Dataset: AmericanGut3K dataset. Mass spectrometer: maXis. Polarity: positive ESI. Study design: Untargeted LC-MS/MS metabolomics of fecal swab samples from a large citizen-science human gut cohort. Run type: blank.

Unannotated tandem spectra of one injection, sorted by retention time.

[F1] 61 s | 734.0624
644.0090 45
622.0282 100
602.0195 12
540.0104 18
397.0349 11
377.0169 58
275.7375 10
167.0218 11
149.0146 25
131.0038 30

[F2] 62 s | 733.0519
644.0060 46
622.0299 100
602.0184 18
469.3177 8
413.9887 9
386.0280 22
377.0157 29
167.0193 14
149.0111 39
130.9987 12

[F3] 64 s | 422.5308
386.0209 39
377.0169 100
353.1681 24
287.9450 27
285.9497 34
245.9351 28
167.0267 76
149.0086 88
134.0488 26
130.9979 38

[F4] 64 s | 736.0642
645.0164 12
644.0110 99
622.0254 100
602.0252 10
386.0225 10
377.0193 53
167.0262 17
149.0118 29
131.0016 19
115.0347 10

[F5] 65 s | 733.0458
644.0151 45
622.0298 100
602.0267 15
539.9961 23
386.0258 20
377.0237 26
376.4640 15
167.0231 27
149.0113 37
130.9985 21

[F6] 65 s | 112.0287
112.0278 81
103.0246 9
102.0263 10
99.0192 41
93.0206 100
92.9904 11
86.9738 5

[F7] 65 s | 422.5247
377.0147 30
345.9474 59
269.9384 41
224.9181 30
167.0224 100
153.0093 38
149.0076 42
144.9873 38
134.9975 36
131.0017 81

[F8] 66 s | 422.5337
378.3662 28
377.0190 96
376.4536 33
364.0366 25
247.9276 35
245.9342 41
243.9377 26
167.0229 100
149.0125 32
130.9998 37

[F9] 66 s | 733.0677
644.0087 85
641.0013 33
623.0306 25
622.0267 100
602.0190 22
540.0002 13
377.0170 42
167.0230 23
149.0112 27
131.0028 18

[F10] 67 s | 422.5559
397.0188 35
386.0260 54
377.0190 100
327.9700 18
245.9424 20
224.1887 18
167.0213 43
149.0109 55
131.0031 46
100.9897 15

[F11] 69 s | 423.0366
397.0217 41
376.9748 31
356.2130 31
333.9553 41
331.9586 33
247.9322 60
241.9527 32
167.0215 100
149.0123 93
130.9997 62

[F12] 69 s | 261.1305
261.1287 100
224.0568 5
223.0518 13
204.9966 11
187.9946 9
186.9884 15
168.9758 7
167.0160 7
149.0104 6

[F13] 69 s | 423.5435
377.0170 100
304.8508 25
272.9438 28
267.9369 22
245.9391 26
212.9175 22
182.9711 26
167.0202 28
149.0132 77
130.9971 33

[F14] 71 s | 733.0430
644.0100 60
623.0186 22
622.0279 100
602.0216 12
539.9956 13
381.8209 10
377.0197 39
367.0125 10
167.0252 24
149.0147 28

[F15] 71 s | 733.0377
644.0125 100
623.0313 25
622.0298 95
603.0193 20
602.0250 51
386.0241 13
377.0184 63
167.0205 22
149.0140 27
131.0024 14

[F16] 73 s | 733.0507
644.0144 84
623.0300 17
622.0342 100
397.0358 13
386.0248 12
377.0156 41
167.0226 24
149.0136 24
131.0015 39
115.0376 22

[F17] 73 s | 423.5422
397.9629 39
386.0255 100
376.7132 42
334.2222 42
333.9518 48
267.9467 40
263.9579 42
253.1012 49
243.0072 46
167.0226 73

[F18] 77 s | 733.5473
644.0173 44
623.0240 17
622.0274 100
602.0245 17
540.0147 14
477.9890 9
377.0219 33
287.9547 9
167.0212 12
131.0023 8

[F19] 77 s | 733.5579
644.0108 100
641.0067 19
622.0334 78
540.0087 18
386.0188 38
377.0222 69
167.0295 16
149.0144 24
131.0030 24
115.0359 15

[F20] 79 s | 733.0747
644.9944 13
644.0091 72
623.0320 21
622.0319 100
602.0253 14
415.9684 16
377.0178 34
167.0260 13
149.0091 15
131.0017 13

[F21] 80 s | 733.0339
650.0054 14
645.0182 19
644.0092 100
641.0096 15
622.0325 78
377.1981 16
377.0226 26
167.0228 43
149.0111 46
131.0004 14

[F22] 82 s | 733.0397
697.9905 13
644.0089 67
623.0393 28
622.0254 100
557.9366 12
377.0196 53
167.0218 27
149.0131 29
131.0007 13
115.0358 26

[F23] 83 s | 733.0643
644.0052 24
623.0369 22
622.0319 100
602.0231 11
455.9955 8
386.0230 14
377.0199 16
167.0219 18
149.0116 12
131.0019 10

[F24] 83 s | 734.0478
644.0157 52
623.0245 19
622.0319 100
602.0289 16
386.0239 11
377.0161 39
376.6961 10
149.0123 10
131.0022 11
115.0340 12

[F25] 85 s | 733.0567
645.0022 21
644.0110 41
641.5176 13
641.0085 16
623.0346 16
622.0236 100
602.0275 19
540.0131 17
377.0186 28
149.0124 44

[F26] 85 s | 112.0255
112.0270 16
98.9783 7
93.0196 100

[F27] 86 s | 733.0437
645.0225 17
644.0126 100
623.0334 14
622.0281 92
397.0367 12
386.0166 13
377.0150 31
309.7090 9
149.0110 31
131.0040 35

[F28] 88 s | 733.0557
644.0098 70
623.0314 18
622.0291 100
602.0529 14
521.9988 15
377.0192 62
167.0236 15
149.0084 20
131.0004 21
115.0372 28

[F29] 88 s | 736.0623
645.0192 15
644.0121 100
623.0404 15
622.0226 79
602.0209 19
475.9944 16
386.0251 28
378.0180 16
377.0183 45
131.0010 15

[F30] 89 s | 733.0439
645.0206 17
644.0096 68
623.0372 18
622.0261 100
602.0180 11
540.0074 11
386.0234 9
377.0190 21
131.0047 15
115.0341 17
